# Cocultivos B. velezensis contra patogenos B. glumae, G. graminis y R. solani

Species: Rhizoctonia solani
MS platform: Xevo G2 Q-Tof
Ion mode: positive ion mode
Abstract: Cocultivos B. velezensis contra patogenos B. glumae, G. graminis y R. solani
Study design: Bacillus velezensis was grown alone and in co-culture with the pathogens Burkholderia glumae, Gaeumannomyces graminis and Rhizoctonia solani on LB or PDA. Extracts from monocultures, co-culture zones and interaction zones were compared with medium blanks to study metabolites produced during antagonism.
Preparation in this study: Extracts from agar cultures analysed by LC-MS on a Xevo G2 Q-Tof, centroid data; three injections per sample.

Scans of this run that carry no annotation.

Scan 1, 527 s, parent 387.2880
m/z 198.1344 ... 39 / 199.1406 ... 100 / 214.1654 ... 34 / 341.2094 ... 20 / 355.2240 ... 87 / 356.2301 ... 60 / 357.2387 ... 97 / 371.2569 ... 69 / 372.2609 ... 28 / 387.2879 ... 30

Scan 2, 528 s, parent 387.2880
m/z 198.1334 ... 40 / 199.1404 ... 100 / 214.1650 ... 40 / 341.2066 ... 24 / 355.2250 ... 75 / 356.2296 ... 72 / 357.2387 ... 96 / 371.2559 ... 72 / 372.2618 ... 31 / 387.2908 ... 27

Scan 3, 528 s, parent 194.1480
m/z 115.0578 ... 37 / 117.0617 ... 59 / 130.0694 ... 73 / 131.0770 ... 36 / 143.0779 ... 100 / 144.0848 ... 74 / 157.0931 ... 34 / 158.1015 ... 85 / 170.1012 ... 45 / 184.1179 ... 66

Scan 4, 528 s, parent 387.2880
m/z 198.1349 ... 43 / 199.1416 ... 100 / 214.1668 ... 44 / 342.2144 ... 28 / 355.2258 ... 70 / 356.2311 ... 61 / 357.2397 ... 90 / 371.2561 ... 64 / 372.2623 ... 35 / 387.2882 ... 34

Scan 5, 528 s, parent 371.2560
m/z 157.0906 ... 2 / 326.1913 ... 3 / 339.1920 ... 10 / 340.2006 ... 16 / 341.2070 ... 14 / 342.2157 ... 3 / 355.2239 ... 100 / 356.2294 ... 56 / 357.2328 ... 5 / 371.2558 ... 17

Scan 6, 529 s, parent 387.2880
m/z 198.1330 ... 33 / 199.1403 ... 100 / 214.1646 ... 42 / 342.2152 ... 19 / 355.2245 ... 59 / 356.2319 ... 69 / 357.2388 ... 90 / 371.2557 ... 62 / 372.2594 ... 32 / 387.2889 ... 28

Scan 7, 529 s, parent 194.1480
m/z 117.0622 ... 62 / 130.0684 ... 100 / 131.0762 ... 40 / 143.0775 ... 96 / 144.0848 ... 68 / 156.0859 ... 38 / 158.1012 ... 96 / 170.1030 ... 40 / 184.1172 ... 58 / 185.1257 ... 31

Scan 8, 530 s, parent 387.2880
m/z 198.1323 ... 50 / 199.1403 ... 92 / 214.1664 ... 39 / 341.2091 ... 26 / 355.2255 ... 65 / 356.2301 ... 64 / 357.2397 ... 100 / 371.2547 ... 64 / 372.2653 ... 21 / 387.2883 ... 25

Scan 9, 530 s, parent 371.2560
m/z 198.1330 ... 4 / 326.1884 ... 2 / 339.1931 ... 11 / 340.2032 ... 16 / 341.2086 ... 15 / 342.2091 ... 4 / 355.2239 ... 100 / 356.2294 ... 58 / 357.2368 ... 12 / 371.2566 ... 16

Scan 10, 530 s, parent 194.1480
m/z 115.0589 ... 38 / 117.0615 ... 61 / 130.0695 ... 98 / 143.0777 ... 100 / 144.0853 ... 78 / 156.0841 ... 48 / 157.0923 ... 33 / 158.1005 ... 75 / 170.1006 ... 49 / 184.1186 ... 78

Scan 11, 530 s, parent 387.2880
m/z 198.1326 ... 58 / 199.1405 ... 100 / 214.1650 ... 46 / 341.2084 ... 29 / 355.2249 ... 91 / 356.2305 ... 64 / 357.2425 ... 99 / 371.2560 ... 81 / 372.2631 ... 44 / 387.2881 ... 33

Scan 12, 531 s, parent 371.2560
m/z 133.1130 ... 3 / 326.1862 ... 3 / 339.1924 ... 14 / 340.2007 ... 12 / 341.2079 ... 18 / 342.2173 ... 4 / 355.2245 ... 100 / 356.2269 ... 49 / 357.2358 ... 6 / 371.2574 ... 20

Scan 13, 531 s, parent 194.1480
m/z 115.0570 ... 45 / 117.0623 ... 47 / 130.0690 ... 77 / 131.0760 ... 34 / 143.0771 ... 100 / 144.0853 ... 69 / 156.0870 ... 34 / 158.1028 ... 98 / 170.1015 ... 44 / 184.1183 ... 74

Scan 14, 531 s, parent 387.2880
m/z 198.1318 ... 33 / 199.1400 ... 100 / 214.1644 ... 30 / 341.2109 ... 29 / 355.2227 ... 77 / 356.2291 ... 84 / 357.2403 ... 78 / 371.2560 ... 75 / 372.2615 ... 46 / 387.2882 ... 29

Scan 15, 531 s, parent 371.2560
m/z 157.0940 ... 5 / 339.1920 ... 14 / 340.2009 ... 16 / 341.2119 ... 20 / 342.2087 ... 7 / 355.2248 ... 100 / 356.2306 ... 53 / 357.2197 ... 5 / 357.2392 ... 14 / 371.2554 ... 19

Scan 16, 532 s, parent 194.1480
m/z 117.0615 ... 42 / 130.0688 ... 82 / 131.0751 ... 57 / 143.0775 ... 82 / 144.0829 ... 58 / 156.0838 ... 46 / 157.0914 ... 34 / 158.0997 ... 100 / 172.1055 ... 24 / 184.1158 ... 50

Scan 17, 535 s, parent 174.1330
m/z 91.0584 ... 54 / 117.0624 ... 63 / 118.0686 ... 46 / 130.0697 ... 61 / 131.0735 ... 19 / 132.0855 ... 41 / 143.0811 ... 27 / 144.0849 ... 100 / 145.0876 ... 23 / 158.0996 ... 65

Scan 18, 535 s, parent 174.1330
m/z 91.0585 ... 47 / 106.0636 ... 20 / 115.0565 ... 30 / 117.0638 ... 68 / 118.0677 ... 24 / 130.0690 ... 56 / 132.0839 ... 21 / 144.0844 ... 100 / 158.1024 ... 34 / 159.1047 ... 24

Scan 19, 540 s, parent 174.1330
m/z 91.0573 ... 29 / 106.0684 ... 21 / 117.0623 ... 40 / 118.0688 ... 25 / 130.0689 ... 57 / 131.0750 ... 16 / 132.0837 ... 20 / 143.0780 ... 16 / 144.0847 ... 100 / 158.1013 ... 29

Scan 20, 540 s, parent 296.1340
m/z 115.0584 ... 21 / 141.0741 ... 45 / 197.0662 ... 44 / 224.0480 ... 24 / 224.0767 ... 34 / 225.0601 ... 51 / 252.0732 ... 100 / 266.0891 ... 24 / 267.0952 ... 31 / 296.1344 ... 27

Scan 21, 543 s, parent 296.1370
m/z 115.0583 ... 19 / 141.0742 ... 22 / 197.0679 ... 28 / 224.0741 ... 21 / 225.0620 ... 42 / 226.0596 ... 22 / 252.0724 ... 100 / 266.0869 ... 16 / 267.0967 ... 24 / 296.1349 ... 20

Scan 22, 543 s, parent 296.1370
m/z 141.0757 ... 24 / 165.0776 ... 18 / 197.0659 ... 39 / 224.0760 ... 21 / 225.0638 ... 48 / 226.0578 ... 24 / 252.0731 ... 100 / 266.0895 ... 20 / 267.0949 ... 24 / 296.1342 ... 32

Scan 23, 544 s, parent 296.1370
m/z 105.0380 ... 18 / 141.0737 ... 36 / 169.0696 ... 17 / 197.0618 ... 27 / 225.0585 ... 44 / 226.0571 ... 33 / 252.0726 ... 100 / 266.0873 ... 32 / 267.0976 ... 25 / 296.1360 ... 32

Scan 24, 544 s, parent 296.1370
m/z 141.0728 ... 47 / 181.0674 ... 21 / 197.0650 ... 41 / 224.0779 ... 36 / 225.0616 ... 50 / 226.0573 ... 40 / 252.0725 ... 100 / 266.0882 ... 28 / 267.0945 ... 31 / 296.1354 ... 33

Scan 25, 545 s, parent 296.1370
m/z 115.0618 ... 29 / 141.0746 ... 37 / 165.0736 ... 27 / 181.0713 ... 22 / 224.0786 ... 21 / 225.0610 ... 61 / 234.0636 ... 22 / 252.0721 ... 100 / 267.0964 ... 30 / 296.1396 ... 38

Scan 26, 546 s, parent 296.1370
m/z 168.0602 ... 33 / 171.0801 ... 18 / 192.0917 ... 23 / 197.0648 ... 26 / 225.0636 ... 51 / 228.9093 ... 22 / 252.0709 ... 100 / 253.0818 ... 17 / 266.0919 ... 50 / 267.0988 ... 21

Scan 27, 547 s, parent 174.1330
m/z 91.0571 ... 48 / 115.0565 ... 19 / 117.0619 ... 49 / 118.0681 ... 39 / 130.0697 ... 49 / 132.0840 ... 21 / 143.0785 ... 40 / 144.0840 ... 100 / 145.0896 ... 17 / 158.1007 ... 50

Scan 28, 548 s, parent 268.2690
m/z 69.0716 ... 9 / 86.0999 ... 96 / 87.1042 ... 7 / 95.0907 ... 4 / 112.0799 ... 5 / 140.1118 ... 4 / 156.1444 ... 4 / 166.9877 ... 6 / 170.1599 ... 3 / 268.2715 ... 100

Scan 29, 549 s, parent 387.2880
m/z 184.1184 ... 15 / 198.1329 ... 30 / 199.1412 ... 74 / 214.1652 ... 31 / 342.2152 ... 22 / 357.2404 ... 100 / 358.2433 ... 24 / 371.2553 ... 32 / 372.2610 ... 16 / 387.2879 ... 48

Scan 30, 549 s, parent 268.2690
m/z 57.0737 ... 2 / 81.0779 ... 1 / 84.0849 ... 6 / 86.0997 ... 87 / 87.1022 ... 5 / 112.0805 ... 2 / 140.1110 ... 2 / 156.1415 ... 2 / 214.0654 ... 2 / 268.2701 ... 100

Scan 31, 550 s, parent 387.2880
m/z 198.1340 ... 29 / 199.1408 ... 76 / 214.1656 ... 38 / 341.2094 ... 15 / 342.2155 ... 21 / 357.2410 ... 100 / 358.2439 ... 17 / 371.2577 ... 38 / 372.2600 ... 17 / 387.2900 ... 40

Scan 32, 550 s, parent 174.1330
m/z 91.0573 ... 51 / 106.0714 ... 17 / 115.0562 ... 18 / 117.0621 ... 59 / 118.0685 ... 27 / 130.0696 ... 49 / 132.0822 ... 28 / 143.0788 ... 31 / 144.0857 ... 100 / 158.1003 ... 41

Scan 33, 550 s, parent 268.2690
m/z 67.0583 ... 2 / 69.0755 ... 2 / 84.0834 ... 4 / 86.1006 ... 88 / 87.1031 ... 4 / 112.0815 ... 2 / 142.1275 ... 4 / 143.1315 ... 2 / 170.1536 ... 2 / 268.2707 ... 100

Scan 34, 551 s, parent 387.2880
m/z 198.1335 ... 36 / 199.1402 ... 100 / 214.1652 ... 30 / 341.2088 ... 14 / 342.2168 ... 35 / 357.2402 ... 99 / 358.2414 ... 26 / 371.2544 ... 41 / 372.2602 ... 17 / 387.2882 ... 45

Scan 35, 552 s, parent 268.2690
m/z 84.0854 ... 4 / 86.1002 ... 98 / 87.1048 ... 6 / 112.0717 ... 4 / 120.9557 ... 3 / 127.1063 ... 7 / 140.1118 ... 5 / 157.1458 ... 3 / 171.9469 ... 3 / 268.2712 ... 100

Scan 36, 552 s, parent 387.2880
m/z 198.1324 ... 30 / 199.1407 ... 94 / 214.1650 ... 36 / 341.2106 ... 19 / 342.2148 ... 24 / 357.2402 ... 100 / 358.2426 ... 25 / 371.2575 ... 34 / 372.2597 ... 19 / 387.2871 ... 36

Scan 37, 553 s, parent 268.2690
m/z 86.1003 ... 100 / 87.1045 ... 3 / 89.0441 ... 2 / 96.0797 ... 2 / 118.0649 ... 3 / 127.0989 ... 3 / 142.1305 ... 5 / 143.1245 ... 3 / 156.1445 ... 4 / 268.2714 ... 77

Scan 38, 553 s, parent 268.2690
m/z 69.0759 ... 5 / 86.1006 ... 85 / 87.1005 ... 7 / 102.0914 ... 6 / 140.1098 ... 7 / 142.1294 ... 6 / 148.0929 ... 7 / 156.1370 ... 5 / 187.1017 ... 9 / 268.2677 ... 100

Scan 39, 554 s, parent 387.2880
m/z 198.1328 ... 32 / 199.1402 ... 79 / 214.1645 ... 34 / 342.2158 ... 19 / 356.2370 ... 18 / 357.2403 ... 100 / 358.2419 ... 21 / 371.2570 ... 40 / 372.2615 ... 16 / 387.2886 ... 47

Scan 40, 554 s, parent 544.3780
m/z 170.0993 ... 4 / 198.1279 ... 9 / 356.2314 ... 6 / 371.2559 ... 100 / 372.2594 ... 35 / 514.3313 ... 25 / 515.3335 ... 12 / 528.3436 ... 10 / 529.3505 ... 8 / 544.3792 ... 68

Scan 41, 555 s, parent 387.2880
m/z 198.1325 ... 29 / 199.1405 ... 83 / 214.1647 ... 29 / 341.2089 ... 14 / 342.2163 ... 25 / 357.2396 ... 100 / 358.2431 ... 24 / 371.2565 ... 29 / 372.2631 ... 19 / 387.2869 ... 38

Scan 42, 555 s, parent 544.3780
m/z 198.1347 ... 11 / 356.2373 ... 9 / 371.2552 ... 100 / 372.2416 ... 5 / 372.2608 ... 17 / 514.3316 ... 20 / 515.3371 ... 8 / 528.3412 ... 10 / 529.3412 ... 5 / 544.3782 ... 67

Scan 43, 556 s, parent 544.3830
m/z 198.1300 ... 16 / 348.7271 ... 5 / 356.2360 ... 5 / 371.2563 ... 100 / 372.2615 ... 36 / 514.3298 ... 32 / 515.3350 ... 18 / 528.3451 ... 7 / 529.3444 ... 4 / 544.3801 ... 71

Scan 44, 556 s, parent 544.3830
m/z 198.1346 ... 15 / 356.2310 ... 8 / 371.2564 ... 100 / 372.2513 ... 30 / 451.3056 ... 3 / 499.3109 ... 3 / 514.3325 ... 29 / 515.3370 ... 4 / 528.3499 ... 11 / 544.3817 ... 69

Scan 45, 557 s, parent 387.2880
m/z 184.1167 ... 13 / 198.1325 ... 24 / 199.1410 ... 76 / 214.1641 ... 32 / 342.2153 ... 19 / 357.2395 ... 100 / 358.2449 ... 18 / 371.2559 ... 36 / 372.2622 ... 15 / 387.2879 ... 33

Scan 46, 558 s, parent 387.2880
m/z 184.1177 ... 13 / 198.1323 ... 27 / 199.1404 ... 79 / 214.1650 ... 33 / 342.2183 ... 26 / 357.2399 ... 100 / 358.2430 ... 19 / 371.2544 ... 31 / 372.2616 ... 21 / 387.2889 ... 41

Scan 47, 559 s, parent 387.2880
m/z 198.1319 ... 27 / 199.1408 ... 90 / 214.1646 ... 38 / 341.2125 ... 15 / 342.2133 ... 27 / 357.2396 ... 100 / 358.2432 ... 26 / 371.2564 ... 24 / 372.2642 ... 15 / 387.2847 ... 31

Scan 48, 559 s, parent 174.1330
m/z 91.0574 ... 50 / 115.0563 ... 23 / 117.0613 ... 70 / 118.0700 ... 24 / 130.0674 ... 43 / 132.0837 ... 24 / 143.0742 ... 21 / 144.0843 ... 100 / 145.0884 ... 19 / 158.0984 ... 47

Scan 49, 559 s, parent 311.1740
m/z 105.0736 ... 4 / 115.0580 ... 3 / 117.0736 ... 5 / 118.0817 ... 13 / 133.1054 ... 5 / 135.0484 ... 61 / 136.0519 ... 5 / 146.0770 ... 22 / 161.1007 ... 100 / 162.1039 ... 12

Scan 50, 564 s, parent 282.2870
m/z 69.0725 ... 82 / 79.0582 ... 63 / 81.0726 ... 71 / 83.0891 ... 100 / 91.0572 ... 39 / 93.0727 ... 73 / 95.0888 ... 60 / 97.0669 ... 44 / 97.1045 ... 65 / 107.0891 ... 38

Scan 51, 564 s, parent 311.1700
m/z 77.0431 ... 5 / 91.0564 ... 6 / 105.0727 ... 9 / 107.0523 ... 9 / 118.0807 ... 13 / 135.0481 ... 63 / 136.0517 ... 4 / 146.0784 ... 13 / 161.1014 ... 100 / 162.1047 ... 7

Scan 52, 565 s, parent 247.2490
m/z 79.0587 ... 21 / 93.0742 ... 15 / 124.0906 ... 100 / 125.0896 ... 16 / 130.9083 ... 14 / 132.9059 ... 17 / 149.9113 ... 32 / 167.9191 ... 14 / 191.0103 ... 11 / 192.9994 ... 13

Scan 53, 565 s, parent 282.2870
m/z 69.0729 ... 66 / 79.0572 ... 62 / 81.0745 ... 47 / 83.0886 ... 92 / 91.0563 ... 47 / 93.0726 ... 100 / 95.0885 ... 65 / 97.1044 ... 56 / 107.0886 ... 58 / 121.1063 ... 48

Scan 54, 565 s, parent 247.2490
m/z 77.0431 ... 18 / 79.0588 ... 10 / 91.0594 ... 15 / 93.0735 ... 13 / 120.9495 ... 8 / 124.0897 ... 100 / 149.9095 ... 30 / 167.9240 ... 10 / 192.9795 ... 8 / 232.0858 ... 10

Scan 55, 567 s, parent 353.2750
m/z 71.0874 ... 16 / 81.0724 ... 38 / 91.0580 ... 22 / 93.0752 ... 35 / 95.0909 ... 42 / 107.0880 ... 18 / 109.0695 ... 59 / 109.1047 ... 20 / 122.1139 ... 16 / 165.1318 ... 100

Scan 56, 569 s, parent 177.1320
m/z 77.0416 ... 30 / 91.0574 ... 100 / 103.0580 ... 19 / 105.0731 ... 49 / 107.0525 ... 23 / 115.0577 ... 34 / 117.0740 ... 31 / 119.0888 ... 59 / 122.0776 ... 23 / 129.0735 ... 20

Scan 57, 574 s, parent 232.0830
m/z 126.0387 ... 7 / 150.0508 ... 6 / 151.0586 ... 32 / 152.0638 ... 6 / 176.0665 ... 100 / 177.0721 ... 31 / 178.0771 ... 8 / 202.0686 ... 14 / 203.0784 ... 61 / 204.0856 ... 28

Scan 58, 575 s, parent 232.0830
m/z 150.0495 ... 7 / 151.0588 ... 39 / 152.0640 ... 7 / 175.0562 ... 7 / 176.0672 ... 100 / 177.0717 ... 44 / 202.0699 ... 15 / 203.0791 ... 69 / 204.0852 ... 27 / 232.0829 ... 15

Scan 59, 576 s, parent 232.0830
m/z 150.0510 ... 6 / 151.0588 ... 36 / 152.0643 ... 7 / 176.0670 ... 100 / 177.0724 ... 46 / 178.0777 ... 8 / 202.0713 ... 12 / 203.0788 ... 66 / 204.0852 ... 26 / 232.0837 ... 12

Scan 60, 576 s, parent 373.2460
m/z 70.0697 ... 4 / 91.0604 ... 17 / 92.9732 ... 9 / 174.1408 ... 5 / 187.1377 ... 4 / 189.0755 ... 4 / 229.1290 ... 4 / 232.8799 ... 6 / 359.7634 ... 9 / 373.2418 ... 100
